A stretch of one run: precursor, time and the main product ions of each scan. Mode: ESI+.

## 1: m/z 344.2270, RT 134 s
- 125.0609 | 18
- 137.0969 | 8
- 139.0382 | 10
- 153.0560 | 25
- 154.0632 | 12
- 156.0200 | 8
- 168.8677 | 8
- 170.0595 | 15
- 181.0498 | 24
- 185.0801 | 100
- 186.0805 | 9
- 189.0560 | 9
- 207.0696 | 10
- 209.0801 | 7
- 211.0778 | 9
- 223.0503 | 9
- 230.0823 | 7
- 285.0486 | 8

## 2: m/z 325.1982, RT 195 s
- 99.0426 | 10
- 107.0478 | 19
- 107.0875 | 18
- 109.1015 | 15
- 117.0715 | 18
- 122.0366 | 11
- 123.0808 | 17
- 147.1158 | 10
- 148.0400 | 11
- 151.0761 | 12
- 169.0955 | 11
- 177.1629 | 14
- 181.0527 | 11
- 182.0602 | 11
- 183.1102 | 11
- 205.1226 | 13
- 280.0642 | 11
- 325.1995 | 100

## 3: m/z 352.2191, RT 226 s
- 96.0564 | 13
- 99.0430 | 12
- 109.0625 | 12
- 123.0834 | 14
- 137.0947 | 12
- 145.0268 | 12
- 153.0915 | 20
- 175.1094 | 21
- 194.0795 | 12
- 203.0885 | 15
- 213.8500 | 16
- 228.9028 | 12
- 255.0160 | 12
- 301.1151 | 16
- 333.2035 | 54
- 334.2093 | 17
- 344.0809 | 12
- 352.2192 | 100

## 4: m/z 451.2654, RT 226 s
- 123.0441 | 11
- 137.0573 | 11
- 151.0406 | 10
- 152.0822 | 15
- 167.0714 | 12
- 180.0399 | 10
- 251.1281 | 10
- 287.1522 | 17
- 335.1411 | 16
- 335.1863 | 18
- 347.2205 | 11
- 377.1953 | 10
- 393.2258 | 11
- 433.2592 | 17
- 434.2522 | 22
- 449.2123 | 14
- 449.2547 | 42
- 451.2662 | 100

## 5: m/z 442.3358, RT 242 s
- 139.0774 | 59
- 139.1142 | 40
- 142.0610 | 66
- 157.1009 | 48
- 159.0835 | 46
- 163.1144 | 63
- 165.0491 | 61
- 175.1145 | 48
- 186.0831 | 45
- 203.1082 | 64
- 215.1126 | 41
- 219.0236 | 49
- 249.1493 | 41
- 253.1715 | 45
- 258.0651 | 48
- 263.0814 | 100
- 273.1883 | 41
- 333.2006 | 40

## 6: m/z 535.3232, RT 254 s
- 107.0870 | 13
- 109.1016 | 13
- 119.0493 | 12
- 126.0570 | 13
- 193.1317 | 13
- 211.1026 | 14
- 226.1662 | 13
- 287.1642 | 14
- 293.1706 | 13
- 317.0791 | 13
- 335.1819 | 20
- 419.2433 | 28
- 420.2387 | 17
- 447.1551 | 15
- 475.2659 | 29
- 518.3121 | 14
- 533.3053 | 27
- 535.3237 | 100

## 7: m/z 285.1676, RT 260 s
- 79.0505 | 5
- 95.0887 | 5
- 107.0485 | 100
- 108.0526 | 12
- 109.1057 | 6
- 121.0649 | 13
- 129.0391 | 6
- 132.0700 | 6
- 133.0624 | 13
- 135.1151 | 5
- 140.1167 | 7
- 147.0787 | 9
- 160.0627 | 5
- 161.0923 | 6
- 163.0393 | 5
- 222.2153 | 5
- 225.1400 | 7
- 239.1288 | 6

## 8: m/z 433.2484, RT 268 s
- 85.0632 | 55
- 107.0885 | 60
- 109.1015 | 73
- 110.0646 | 53
- 123.1192 | 57
- 125.0981 | 87
- 137.0992 | 57
- 143.0930 | 59
- 153.0965 | 65
- 213.1151 | 56
- 223.1290 | 52
- 227.1278 | 97
- 234.1934 | 57
- 295.2312 | 57
- 335.1823 | 100
- 417.2592 | 57
- 431.2003 | 56
- 431.2387 | 79

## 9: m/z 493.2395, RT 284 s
- 107.0866 | 7
- 109.0631 | 10
- 119.0861 | 8
- 123.0804 | 7
- 139.1330 | 8
- 165.0926 | 7
- 175.1488 | 8
- 191.1067 | 8
- 205.1340 | 7
- 249.1079 | 14
- 250.1059 | 8
- 277.1955 | 8
- 305.1366 | 10
- 319.1815 | 8
- 333.2046 | 8
- 361.1012 | 7
- 491.2589 | 7
- 493.2394 | 100

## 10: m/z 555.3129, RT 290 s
- 104.1032 | 9
- 107.0885 | 10
- 109.1005 | 10
- 125.0975 | 20
- 133.0998 | 10
- 147.1177 | 10
- 148.1227 | 9
- 165.1289 | 8
- 183.1004 | 9
- 184.0741 | 9
- 185.1394 | 8
- 227.1246 | 24
- 291.1896 | 9
- 367.2137 | 19
- 373.2251 | 9
- 395.2044 | 21
- 409.2243 | 10
- 555.3140 | 100

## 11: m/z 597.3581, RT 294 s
- 113.0282 | 9
- 135.0834 | 9
- 141.0907 | 10
- 171.1370 | 26
- 179.1060 | 14
- 185.1219 | 14
- 186.0997 | 10
- 201.0844 | 11
- 203.1426 | 12
- 249.1480 | 14
- 281.1388 | 12
- 329.1313 | 10
- 469.1874 | 9
- 479.2592 | 10
- 579.3517 | 11
- 595.3036 | 33
- 595.3373 | 41
- 597.3591 | 100

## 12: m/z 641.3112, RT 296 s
- 114.1297 | 7
- 123.0632 | 8
- 133.0984 | 7
- 171.1346 | 11
- 184.0726 | 8
- 219.0916 | 7
- 227.1243 | 8
- 245.1187 | 11
- 245.1624 | 9
- 325.1151 | 7
- 329.1854 | 11
- 415.2321 | 12
- 421.0556 | 7
- 423.1968 | 11
- 465.2473 | 10
- 479.2275 | 9
- 639.3312 | 25
- 641.3146 | 100

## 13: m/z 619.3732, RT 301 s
- 125.0936 | 23
- 135.0830 | 29
- 189.1117 | 57
- 191.1129 | 32
- 217.1427 | 30
- 227.1289 | 52
- 228.1306 | 24
- 245.1391 | 32
- 393.9667 | 22
- 415.2223 | 22
- 431.2481 | 22
- 455.9851 | 41
- 475.9967 | 28
- 477.9898 | 54
- 540.0072 | 100
- 558.0151 | 24
- 617.3578 | 31
- 619.3721 | 30

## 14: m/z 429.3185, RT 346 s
- 83.0446 | 6
- 101.0758 | 7
- 109.1015 | 7
- 113.9614 | 6
- 123.0819 | 6
- 149.0950 | 7
- 168.1129 | 7
- 252.1460 | 6
- 261.1757 | 7
- 271.1285 | 6
- 287.1033 | 7
- 293.2160 | 6
- 331.2153 | 11
- 332.2209 | 6
- 347.1917 | 7
- 387.1515 | 6
- 393.1559 | 10
- 429.3167 | 100

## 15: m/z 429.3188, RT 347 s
- 84.9244 | 8
- 131.9739 | 13
- 143.0931 | 11
- 150.9668 | 7
- 181.0505 | 11
- 189.1136 | 9
- 231.1649 | 8
- 246.0674 | 8
- 251.1540 | 8
- 261.1631 | 8
- 285.0957 | 8
- 293.1648 | 8
- 331.2183 | 8
- 332.2239 | 7
- 347.1859 | 10
- 393.1563 | 9
- 411.1731 | 12
- 429.3186 | 100

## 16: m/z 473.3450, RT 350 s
- 83.0500 | 7
- 99.0400 | 7
- 107.0787 | 6
- 109.1036 | 6
- 133.0875 | 11
- 137.0992 | 6
- 141.0871 | 7
- 149.0910 | 8
- 167.0688 | 6
- 169.1628 | 7
- 177.1130 | 6
- 191.1069 | 6
- 199.0897 | 6
- 205.2424 | 6
- 239.1750 | 6
- 277.1490 | 6
- 429.3006 | 6
- 473.3460 | 100

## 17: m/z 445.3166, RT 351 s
- 95.0829 | 8
- 133.0849 | 12
- 137.1272 | 8
- 142.9330 | 23
- 144.9342 | 15
- 151.0965 | 13
- 177.1138 | 8
- 195.1212 | 9
- 201.1488 | 14
- 209.1178 | 8
- 225.1251 | 10
- 263.0849 | 10
- 327.2823 | 12
- 339.2366 | 8
- 363.2465 | 10
- 425.3159 | 8
- 443.2066 | 90
- 445.3126 | 100

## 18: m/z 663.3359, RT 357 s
- 133.0868 | 3
- 163.1139 | 4
- 173.0967 | 3
- 175.1095 | 5
- 227.1310 | 3
- 233.1901 | 5
- 249.1091 | 5
- 275.2034 | 5
- 277.2170 | 5
- 349.1743 | 4
- 369.1555 | 3
- 415.2355 | 3
- 531.2587 | 3
- 543.3817 | 5
- 563.4067 | 7
- 624.3827 | 3
- 661.3528 | 6
- 663.3360 | 100

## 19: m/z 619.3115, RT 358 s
- 107.0855 | 3
- 125.0973 | 4
- 133.0871 | 8
- 177.1100 | 8
- 211.1054 | 3
- 211.1362 | 4
- 233.1907 | 6
- 241.1418 | 4
- 246.1425 | 3
- 277.2189 | 3
- 413.9723 | 5
- 455.9891 | 5
- 477.9922 | 8
- 499.3598 | 7
- 500.3654 | 4
- 540.0065 | 14
- 558.0199 | 6
- 619.3091 | 100

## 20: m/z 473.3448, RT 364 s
- 91.0525 | 6
- 109.0623 | 8
- 122.0688 | 6
- 134.1078 | 6
- 171.1153 | 8
- 187.2396 | 6
- 189.0862 | 7
- 209.0862 | 7
- 216.1567 | 6
- 273.1042 | 6
- 275.1537 | 7
- 277.0763 | 8
- 279.0255 | 7
- 357.0710 | 7
- 382.7948 | 6
- 424.2668 | 7
- 471.3116 | 7
- 473.3437 | 100

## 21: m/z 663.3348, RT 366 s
- 125.0921 | 2
- 135.0805 | 2
- 163.1105 | 2
- 189.1160 | 3
- 199.1460 | 2
- 245.1093 | 2
- 363.2577 | 2
- 367.2168 | 2
- 385.2272 | 2
- 397.2283 | 2
- 413.2498 | 2
- 543.3870 | 6
- 544.3835 | 2
- 561.3954 | 2
- 562.4048 | 3
- 563.4019 | 4
- 625.4080 | 2
- 663.3346 | 100

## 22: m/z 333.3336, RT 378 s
- 77.0063 | 5
- 83.0173 | 5
- 91.0543 | 100
- 92.0551 | 11
- 107.0868 | 5
- 117.0778 | 6
- 119.0836 | 15
- 120.0854 | 6
- 205.0653 | 5
- 240.2687 | 100
- 241.2723 | 17
- 272.1982 | 5
- 277.1422 | 5
- 333.3328 | 10

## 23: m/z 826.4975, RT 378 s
- 125.0968 | 12
- 151.0937 | 10
- 171.1026 | 12
- 189.1120 | 35
- 193.1205 | 8
- 227.1273 | 100
- 228.1306 | 16
- 245.1382 | 73
- 246.1401 | 12
- 255.2315 | 18
- 313.2739 | 77
- 314.2786 | 24
- 325.2691 | 7
- 427.2140 | 9
- 483.3669 | 42
- 484.3668 | 21
- 824.4977 | 15
- 826.4860 | 19

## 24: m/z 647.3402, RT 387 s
- 121.1011 | 4
- 123.0631 | 4
- 123.0830 | 3
- 133.0871 | 4
- 157.0969 | 5
- 191.1483 | 3
- 209.8153 | 3
- 215.1058 | 3
- 223.1306 | 4
- 233.1584 | 3
- 243.1272 | 5
- 265.0993 | 3
- 271.1711 | 4
- 323.1967 | 5
- 527.3931 | 8
- 567.3724 | 4
- 645.3879 | 5
- 647.3404 | 100

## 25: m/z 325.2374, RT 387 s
- 184.2062 | 8
- 186.2222 | 100
- 187.2251 | 8

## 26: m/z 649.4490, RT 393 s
- 101.0598 | 4
- 105.0687 | 5
- 107.0848 | 4
- 121.1004 | 4
- 133.0928 | 4
- 163.0748 | 4
- 184.0803 | 4
- 213.1136 | 4
- 303.1085 | 4
- 326.3907 | 4
- 331.1861 | 4
- 331.2404 | 4
- 399.2278 | 4
- 415.2414 | 5
- 527.3920 | 7
- 594.4093 | 4
- 647.3403 | 69
- 649.4477 | 100

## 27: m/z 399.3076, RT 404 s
- 97.0621 | 3
- 109.1035 | 3
- 111.0487 | 4
- 123.0849 | 4
- 137.1294 | 3
- 151.9765 | 4
- 153.0916 | 3
- 191.1080 | 4
- 197.9728 | 4
- 203.1791 | 4
- 245.0716 | 4
- 255.2285 | 5
- 283.2582 | 8
- 296.2938 | 14
- 297.2993 | 5
- 297.3357 | 4
- 309.2776 | 12
- 399.3077 | 100

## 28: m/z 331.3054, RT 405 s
- 91.0529 | 8
- 114.0912 | 4
- 161.0946 | 4
- 185.2124 | 4
- 186.2211 | 19
- 187.2249 | 23
- 188.1834 | 5
- 188.2297 | 22
- 189.2284 | 9
- 327.3834 | 14
- 328.3849 | 61
- 329.3866 | 100

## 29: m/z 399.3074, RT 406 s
- 95.0828 | 7
- 121.0745 | 7
- 130.0794 | 6
- 135.1150 | 8
- 158.0733 | 6
- 191.1536 | 7
- 213.0205 | 6
- 227.0682 | 6
- 237.1035 | 7
- 243.9599 | 6
- 261.1838 | 6
- 279.0917 | 6
- 291.1902 | 7
- 296.2934 | 45
- 299.2308 | 6
- 309.2779 | 13
- 311.2967 | 6
- 399.3057 | 100

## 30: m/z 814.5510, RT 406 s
- 107.0868 | 11
- 133.0849 | 20
- 155.0700 | 13
- 177.1113 | 23
- 239.2364 | 10
- 255.2304 | 100
- 256.2343 | 37
- 257.2405 | 10
- 263.1785 | 11
- 283.2637 | 39
- 326.3766 | 46
- 327.3784 | 21
- 351.1963 | 11
- 388.2450 | 11
- 454.2867 | 10
- 523.2739 | 10
- 716.5406 | 16
- 721.5054 | 17

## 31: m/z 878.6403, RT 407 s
- 89.0592 | 19
- 133.0880 | 15
- 143.1122 | 8
- 177.1134 | 12
- 213.0848 | 7
- 227.1255 | 8
- 283.2622 | 14
- 284.2680 | 12
- 311.2916 | 9
- 326.3785 | 100
- 327.3825 | 17
- 675.4542 | 9
- 721.5536 | 7
- 762.9132 | 9
- 845.4384 | 8
- 875.5148 | 8
- 876.5394 | 13
- 878.6406 | 18

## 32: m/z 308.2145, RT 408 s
- 71.9948 | 9
- 93.0672 | 8
- 117.0695 | 9
- 121.0120 | 17
- 137.0084 | 9
- 139.0071 | 11
- 149.0207 | 7
- 151.1530 | 8
- 153.0026 | 7
- 155.0232 | 29
- 165.1210 | 8
- 171.0137 | 100
- 172.0145 | 15
- 173.0134 | 20
- 177.0995 | 9
- 218.8689 | 10
- 231.0502 | 8
- 239.1088 | 12

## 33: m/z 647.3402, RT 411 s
- 108.0764 | 2
- 109.1002 | 3
- 119.0833 | 2
- 163.1175 | 2
- 187.1743 | 2
- 238.1661 | 2
- 255.2419 | 2
- 261.1702 | 2
- 270.3200 | 2
- 275.2068 | 3
- 347.2525 | 3
- 397.2238 | 2
- 417.3281 | 3
- 527.3910 | 10
- 567.3796 | 2
- 617.3918 | 2
- 645.4082 | 2
- 647.3398 | 100

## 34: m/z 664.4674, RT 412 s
- 109.0995 | 9
- 133.0871 | 22
- 137.0621 | 6
- 167.1082 | 6
- 184.0737 | 9
- 193.1197 | 6
- 227.1291 | 11
- 256.2133 | 6
- 283.2645 | 10
- 284.2647 | 6
- 285.2802 | 7
- 313.2701 | 7
- 411.2484 | 6
- 567.4493 | 8
- 584.4528 | 6
- 661.3565 | 9
- 662.3635 | 8
- 664.4677 | 100

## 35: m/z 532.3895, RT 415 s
- 138.0640 | 4
- 145.1059 | 5
- 147.1183 | 4
- 173.1359 | 4
- 175.1094 | 5
- 227.1327 | 7
- 233.1132 | 6
- 247.2434 | 5
- 288.1673 | 5
- 303.1940 | 7
- 321.2127 | 6
- 322.2393 | 5
- 353.3141 | 5
- 384.2886 | 5
- 482.8191 | 5
- 529.2853 | 4
- 529.3365 | 9
- 532.3887 | 100

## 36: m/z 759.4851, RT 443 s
- 135.0806 | 14
- 155.0677 | 11
- 161.1338 | 10
- 184.0746 | 17
- 227.1281 | 11
- 253.1434 | 11
- 275.1976 | 14
- 283.2594 | 15
- 284.2650 | 12
- 311.2937 | 47
- 327.2338 | 15
- 461.2200 | 12
- 661.4847 | 31
- 662.4952 | 16
- 756.4028 | 13
- 757.4595 | 20
- 757.5244 | 13
- 759.4860 | 100

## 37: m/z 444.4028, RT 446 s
- 95.0829 | 5
- 105.0687 | 5
- 107.0828 | 4
- 138.1295 | 5
- 147.1178 | 5
- 151.1455 | 5
- 173.1306 | 4
- 265.2777 | 5
- 299.0520 | 5
- 311.2939 | 100
- 312.2982 | 35
- 313.3096 | 6
- 325.3069 | 19
- 326.2960 | 4
- 339.3687 | 5
- 393.3553 | 5
- 400.3553 | 5
- 444.4074 | 5

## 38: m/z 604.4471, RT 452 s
- 91.0525 | 2
- 133.0872 | 3
- 150.1312 | 2
- 167.1101 | 3
- 175.0989 | 2
- 177.1144 | 3
- 215.1238 | 3
- 215.1800 | 2
- 305.1718 | 5
- 317.1287 | 2
- 365.2608 | 4
- 393.3002 | 2
- 427.3803 | 2
- 433.2960 | 2
- 441.3309 | 2
- 452.1846 | 2
- 587.4583 | 2
- 604.4467 | 100

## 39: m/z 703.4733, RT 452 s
- 109.0995 | 2
- 125.0958 | 2
- 147.1184 | 2
- 189.1142 | 2
- 213.1138 | 2
- 223.0956 | 2
- 227.1275 | 2
- 229.1409 | 2
- 335.2192 | 28
- 336.2263 | 2
- 337.2663 | 2
- 355.2834 | 2
- 391.2472 | 17
- 391.3144 | 2
- 392.2505 | 2
- 591.3530 | 2
- 701.4564 | 2
- 703.4749 | 100

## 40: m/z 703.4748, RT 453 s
- 123.1163 | 1
- 155.1031 | 1
- 168.1104 | 1
- 189.1133 | 2
- 227.1256 | 1
- 333.2372 | 1
- 335.2196 | 23
- 336.2248 | 4
- 337.2232 | 1
- 369.2612 | 1
- 373.2102 | 1
- 391.2457 | 9
- 392.2491 | 2
- 409.2201 | 1
- 629.4406 | 1
- 700.4466 | 1
- 701.4770 | 4
- 703.4752 | 100

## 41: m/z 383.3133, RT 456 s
- 105.0693 | 5
- 109.1013 | 5
- 111.0423 | 5
- 145.0989 | 6
- 158.8914 | 5
- 214.2260 | 6
- 214.2564 | 4
- 215.2562 | 6
- 223.0774 | 6
- 236.1575 | 5
- 242.2856 | 10
- 270.3163 | 5
- 338.3867 | 6
- 381.3315 | 9
- 383.3152 | 100

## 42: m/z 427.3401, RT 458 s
- 109.1026 | 1
- 113.0641 | 1
- 135.1143 | 1
- 139.1166 | 1
- 149.0935 | 1
- 153.0957 | 1
- 159.1152 | 1
- 161.0140 | 1
- 197.1277 | 1
- 226.1243 | 1
- 279.1220 | 1
- 295.1527 | 2
- 311.2972 | 5
- 324.3272 | 19
- 325.3278 | 3
- 393.2804 | 1
- 421.9631 | 1
- 427.3399 | 100

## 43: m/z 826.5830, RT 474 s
- 133.0860 | 16
- 171.1389 | 9
- 172.1440 | 4
- 177.1813 | 4
- 195.1263 | 4
- 217.1103 | 5
- 227.2002 | 4
- 241.1222 | 4
- 307.1506 | 4
- 311.2943 | 100
- 312.2989 | 19
- 394.1216 | 4
- 531.3294 | 4
- 533.3716 | 5
- 769.4385 | 4
- 810.5707 | 4
- 823.5746 | 5
- 824.5652 | 10

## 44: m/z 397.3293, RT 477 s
- 78.9390 | 5
- 81.0711 | 5
- 107.0891 | 5
- 115.1125 | 5
- 142.0896 | 5
- 147.1145 | 6
- 162.9885 | 6
- 175.0172 | 5
- 189.1054 | 5
- 200.1731 | 5
- 201.0729 | 5
- 214.2518 | 7
- 215.2571 | 8
- 228.2655 | 7
- 362.3096 | 5
- 367.1739 | 7
- 395.2972 | 5
- 397.3277 | 100

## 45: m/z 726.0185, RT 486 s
- 115.0751 | 29
- 117.0902 | 58
- 175.1348 | 39
- 199.1741 | 29
- 227.2007 | 100
- 228.2067 | 28
- 233.1729 | 60
- 271.1130 | 27
- 331.2016 | 28
- 389.2587 | 33
- 447.2933 | 56
- 505.3388 | 34
- 563.3737 | 35
- 619.4059 | 29
- 621.4154 | 28
- 679.4610 | 47
- 723.4614 | 32
- 723.5018 | 28

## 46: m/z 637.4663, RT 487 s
- 111.0782 | 20
- 124.9972 | 14
- 141.0731 | 13
- 207.0668 | 13
- 211.0965 | 13
- 213.1119 | 23
- 239.1444 | 14
- 283.2625 | 19
- 291.1888 | 15
- 313.2710 | 14
- 329.2487 | 32
- 347.2540 | 15
- 379.1780 | 18
- 425.3377 | 14
- 557.4315 | 13
- 617.4302 | 17
- 634.4406 | 14
- 635.4503 | 100

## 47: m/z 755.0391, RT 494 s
- 115.0738 | 48
- 117.0901 | 98
- 157.1234 | 55
- 175.1326 | 87
- 227.1978 | 39
- 233.1752 | 51
- 251.1890 | 30
- 331.2091 | 37
- 389.2502 | 68
- 447.2940 | 95
- 505.3362 | 74
- 545.3598 | 37
- 563.3731 | 61
- 621.4207 | 100
- 622.4191 | 58
- 679.4686 | 49
- 680.4634 | 49
- 737.5054 | 30

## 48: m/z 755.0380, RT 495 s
- 115.0746 | 24
- 117.0915 | 100
- 157.1210 | 39
- 175.1322 | 79
- 197.1164 | 25
- 291.2141 | 28
- 313.1995 | 37
- 331.2101 | 41
- 365.1938 | 26
- 389.2520 | 89
- 447.2925 | 61
- 505.3374 | 52
- 506.3395 | 23
- 545.3633 | 27
- 563.3790 | 64
- 621.4136 | 49
- 679.4654 | 43
- 737.5039 | 28

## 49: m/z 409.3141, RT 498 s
- 93.0664 | 4
- 109.1026 | 4
- 121.0292 | 4
- 123.0787 | 4
- 149.0231 | 100
- 149.1297 | 4
- 150.0278 | 13
- 150.9424 | 4
- 151.1211 | 4
- 163.1132 | 4
- 167.0339 | 16
- 171.0005 | 5
- 189.0142 | 18
- 220.9674 | 5
- 233.0005 | 4
- 243.2827 | 4
- 257.0522 | 4
- 301.1410 | 28

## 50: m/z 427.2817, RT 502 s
- 129.1432 | 7
- 137.0992 | 8
- 139.1095 | 6
- 145.1011 | 6
- 147.1134 | 6
- 175.1383 | 7
- 187.0842 | 6
- 189.0179 | 6
- 213.1515 | 7
- 265.1123 | 7
- 301.1432 | 16
- 311.3027 | 7
- 315.1584 | 17
- 324.3293 | 25
- 339.3283 | 6
- 424.4903 | 9
- 425.4872 | 14
- 427.2799 | 100

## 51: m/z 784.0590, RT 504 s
- 99.0805 | 30
- 115.0735 | 25
- 117.0918 | 74
- 157.1207 | 16
- 175.1332 | 100
- 233.1749 | 46
- 291.2175 | 20
- 331.2112 | 29
- 389.2478 | 56
- 447.2926 | 70
- 448.2984 | 18
- 505.3335 | 48
- 563.3782 | 65
- 564.3774 | 20
- 621.4172 | 44
- 679.4587 | 28
- 680.4559 | 20
- 737.5012 | 26

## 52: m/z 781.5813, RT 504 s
- 99.0824 | 24
- 115.0746 | 48
- 117.0918 | 100
- 157.1222 | 22
- 175.1319 | 84
- 233.1747 | 85
- 291.2147 | 36
- 313.1984 | 22
- 389.2488 | 45
- 447.2928 | 51
- 505.3316 | 57
- 563.3767 | 48
- 564.3735 | 26
- 621.4140 | 32
- 679.4583 | 43
- 737.5037 | 24
- 778.5220 | 24
- 779.5320 | 22

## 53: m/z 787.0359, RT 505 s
- 117.0917 | 11
- 175.1317 | 14
- 233.1735 | 19
- 331.2091 | 23
- 389.2522 | 41
- 427.2808 | 11
- 447.2917 | 37
- 505.3361 | 31
- 506.3351 | 13
- 563.3753 | 20
- 565.3820 | 9
- 621.4157 | 13
- 622.4266 | 14
- 679.4601 | 24
- 737.5001 | 23
- 738.4991 | 15
- 785.5149 | 15
- 787.0390 | 100

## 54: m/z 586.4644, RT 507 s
- 109.0663 | 42
- 111.0804 | 46
- 119.0827 | 42
- 149.0934 | 40
- 165.0920 | 66
- 167.1064 | 43
- 183.1036 | 49
- 195.1008 | 44
- 209.1163 | 67
- 223.0967 | 50
- 227.1246 | 44
- 275.1568 | 100
- 293.1749 | 80
- 307.1877 | 49
- 331.1512 | 45
- 333.1659 | 85
- 443.3285 | 47
- 485.3450 | 43

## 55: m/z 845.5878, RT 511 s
- 237.0823 | 3
- 315.1571 | 5
- 425.1978 | 3
- 425.3604 | 10
- 427.2811 | 84
- 428.2837 | 25
- 429.2902 | 3
- 441.2965 | 100
- 442.3007 | 38
- 443.3029 | 6
- 843.5754 | 5

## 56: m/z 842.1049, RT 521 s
- 115.0746 | 32
- 117.0903 | 69
- 157.1224 | 35
- 175.1331 | 100
- 233.1750 | 60
- 291.2167 | 30
- 313.1997 | 26
- 389.2533 | 72
- 447.2924 | 50
- 448.2976 | 20
- 505.3328 | 65
- 563.3789 | 78
- 564.3779 | 26
- 621.4191 | 45
- 679.4598 | 39
- 737.5023 | 34
- 738.5035 | 26
- 795.5486 | 34

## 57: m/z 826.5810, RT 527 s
- 95.0848 | 19
- 117.0949 | 13
- 179.1058 | 19
- 219.1383 | 11
- 227.1160 | 12
- 227.2006 | 100
- 228.2035 | 41
- 291.1820 | 13
- 309.2690 | 19
- 393.2986 | 12
- 395.2375 | 12
- 455.3056 | 17
- 481.3879 | 12
- 483.3568 | 13
- 713.5121 | 11
- 823.5370 | 14
- 823.5576 | 17
- 824.5618 | 11

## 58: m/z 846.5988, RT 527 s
- 117.0906 | 5
- 151.1129 | 5
- 227.2003 | 23
- 228.2040 | 22
- 229.2044 | 12
- 233.1754 | 5
- 390.2543 | 5
- 413.2639 | 6
- 447.2928 | 7
- 455.3131 | 10
- 456.3087 | 5
- 679.4643 | 5
- 680.4645 | 5
- 843.5749 | 9
- 844.0622 | 4
- 844.5822 | 72
- 845.0800 | 82
- 846.5984 | 100

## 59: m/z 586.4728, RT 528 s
- 111.0797 | 4
- 149.0982 | 2
- 151.1119 | 2
- 167.1075 | 2
- 175.1321 | 2
- 263.1624 | 2
- 280.2662 | 2
- 303.1577 | 2
- 305.1732 | 4
- 317.1711 | 11
- 318.1777 | 2
- 319.1893 | 2
- 411.3601 | 2
- 447.2938 | 2
- 505.3288 | 3
- 563.3806 | 3
- 583.4276 | 2
- 586.4724 | 100

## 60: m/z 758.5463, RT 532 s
- 227.1763 | 1
- 227.2005 | 13
- 228.2038 | 11
- 229.2061 | 4
- 309.2782 | 2
- 401.2242 | 1
- 501.2864 | 2
- 755.5336 | 2
- 756.3824 | 2
- 756.5012 | 2
- 758.5464 | 100

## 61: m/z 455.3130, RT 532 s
- 95.0856 | 7
- 121.1005 | 4
- 172.2088 | 6
- 174.1252 | 3
- 184.2054 | 7
- 185.2077 | 5
- 204.1826 | 4
- 215.1805 | 5
- 310.3471 | 4
- 312.3593 | 24
- 313.3670 | 19
- 314.3722 | 4
- 329.1727 | 4
- 452.5183 | 100
- 453.5226 | 78
- 455.3130 | 18

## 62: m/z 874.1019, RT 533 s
- 117.0908 | 13
- 175.1332 | 13
- 233.1750 | 11
- 331.2086 | 9
- 389.2502 | 22
- 447.2920 | 24
- 448.2968 | 9
- 505.3338 | 26
- 506.3352 | 8
- 563.3749 | 20
- 621.4177 | 19
- 679.4579 | 15
- 737.4972 | 17
- 795.5457 | 17
- 796.5457 | 9
- 853.5822 | 12
- 854.5851 | 8
- 874.1032 | 100

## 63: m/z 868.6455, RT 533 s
- 115.0747 | 38
- 117.0905 | 66
- 157.1217 | 41
- 175.1331 | 100
- 186.1232 | 15
- 233.1742 | 45
- 291.2172 | 24
- 331.2095 | 16
- 389.2491 | 39
- 447.2917 | 53
- 505.3361 | 52
- 563.3758 | 35
- 621.4198 | 34
- 679.4573 | 54
- 737.5007 | 39
- 795.5417 | 19
- 853.5815 | 39
- 854.5844 | 14

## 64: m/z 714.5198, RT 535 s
- 152.1140 | 3
- 189.1116 | 3
- 192.1073 | 3
- 217.1649 | 2
- 227.2003 | 8
- 228.2007 | 5
- 229.2041 | 3
- 253.1492 | 3
- 309.2755 | 4
- 357.2124 | 2
- 361.2329 | 3
- 373.1971 | 3
- 375.2177 | 4
- 415.2059 | 2
- 429.2610 | 3
- 633.4704 | 3
- 643.4677 | 2
- 714.5188 | 100

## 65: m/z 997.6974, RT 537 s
- 151.1091 | 2
- 227.1972 | 3
- 255.2340 | 4
- 265.2556 | 2
- 277.2155 | 3
- 278.2181 | 2
- 293.2091 | 2
- 296.2306 | 2
- 309.2784 | 5
- 335.2206 | 5
- 375.2498 | 2
- 628.4716 | 3
- 685.4677 | 8
- 686.4664 | 4
- 994.6556 | 3
- 995.6468 | 3
- 995.7177 | 2
- 997.6950 | 100

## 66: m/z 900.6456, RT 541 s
- 115.0751 | 26
- 117.0913 | 100
- 175.1322 | 79
- 233.1751 | 64
- 291.2157 | 27
- 389.2493 | 37
- 447.2934 | 58
- 505.3341 | 57
- 563.3745 | 61
- 564.3834 | 29
- 621.4157 | 62
- 679.4613 | 54
- 680.4615 | 36
- 737.5035 | 67
- 738.5026 | 25
- 795.5410 | 43
- 853.5836 | 49
- 854.5881 | 34

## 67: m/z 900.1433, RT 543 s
- 115.0752 | 43
- 117.0906 | 92
- 157.1217 | 53
- 175.1325 | 100
- 233.1753 | 82
- 291.2177 | 38
- 331.2126 | 33
- 389.2527 | 62
- 447.2912 | 73
- 505.3344 | 64
- 563.3738 | 69
- 621.4175 | 76
- 622.4205 | 31
- 679.4574 | 60
- 680.4636 | 26
- 737.5034 | 51
- 795.5453 | 52
- 853.5833 | 36

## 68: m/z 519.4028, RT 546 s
- 127.1148 | 4
- 155.1415 | 3
- 263.1616 | 100
- 264.1643 | 15
- 265.1660 | 3
- 519.3992 | 13

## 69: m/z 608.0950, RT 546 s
- 117.0905 | 47
- 175.1349 | 30
- 255.1566 | 23
- 307.1869 | 49
- 371.2408 | 23
- 380.2461 | 30
- 389.2518 | 60
- 390.2536 | 28
- 409.7730 | 23
- 438.2859 | 33
- 447.2934 | 100
- 487.3286 | 27
- 505.3323 | 59
- 563.3754 | 37
- 564.3904 | 24
- 574.8910 | 21
- 605.4474 | 47
- 606.4504 | 35

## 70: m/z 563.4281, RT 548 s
- 95.0877 | 2
- 113.0557 | 3
- 147.1159 | 3
- 179.0766 | 3
- 189.0945 | 2
- 197.1501 | 2
- 216.1363 | 2
- 225.1372 | 3
- 255.2355 | 3
- 291.1668 | 3
- 299.1072 | 2
- 310.3186 | 6
- 311.3134 | 4
- 560.3333 | 2
- 560.3817 | 3
- 561.3713 | 2
- 561.4080 | 5
- 563.4272 | 100

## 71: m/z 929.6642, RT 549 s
- 115.0752 | 33
- 117.0898 | 100
- 118.0928 | 23
- 175.1340 | 48
- 233.1741 | 62
- 291.2140 | 32
- 389.2534 | 24
- 447.2925 | 46
- 505.3340 | 37
- 563.3773 | 33
- 621.4140 | 33
- 679.4537 | 34
- 737.4980 | 31
- 738.5005 | 29
- 795.5388 | 46
- 853.5904 | 32
- 927.6473 | 36
- 929.6598 | 79

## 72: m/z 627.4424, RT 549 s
- 117.0907 | 88
- 175.1344 | 51
- 211.0938 | 56
- 233.1728 | 47
- 313.1965 | 37
- 317.1745 | 64
- 319.1867 | 68
- 345.2015 | 43
- 371.2344 | 36
- 389.2485 | 95
- 409.7679 | 36
- 447.2919 | 87
- 448.2926 | 57
- 505.3346 | 88
- 563.3777 | 100
- 564.3780 | 41
- 621.4124 | 98
- 622.4232 | 44

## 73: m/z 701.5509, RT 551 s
- 124.0836 | 2
- 149.0941 | 2
- 235.1268 | 2
- 318.1753 | 2
- 347.2166 | 2
- 391.2487 | 3
- 401.2307 | 3
- 415.2065 | 2
- 417.2247 | 15
- 418.2259 | 4
- 419.2413 | 3
- 447.2694 | 7
- 448.2719 | 2
- 449.2794 | 2
- 645.4425 | 3
- 699.3862 | 2
- 699.4833 | 5
- 701.5518 | 100

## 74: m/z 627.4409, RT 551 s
- 117.0894 | 21
- 211.0940 | 18
- 233.1727 | 22
- 313.1989 | 18
- 317.1733 | 21
- 331.2065 | 18
- 345.2025 | 24
- 380.2444 | 18
- 389.2490 | 73
- 429.2833 | 21
- 447.2917 | 100
- 505.3344 | 50
- 545.3621 | 25
- 563.3780 | 45
- 564.3818 | 22
- 621.4193 | 44
- 622.4216 | 20
- 624.4622 | 24

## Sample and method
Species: Homo sapiens
MS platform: maXis
Sample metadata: side: Right; treatment: immunosuppressant therapy after organ transplant; method: reverse phase C18, ESI positive, maXis Impact HD; material: hand skin swab; extract: methanol 100%; clinical group: transplant recipients, chronic illness; time: clinic visit
Title: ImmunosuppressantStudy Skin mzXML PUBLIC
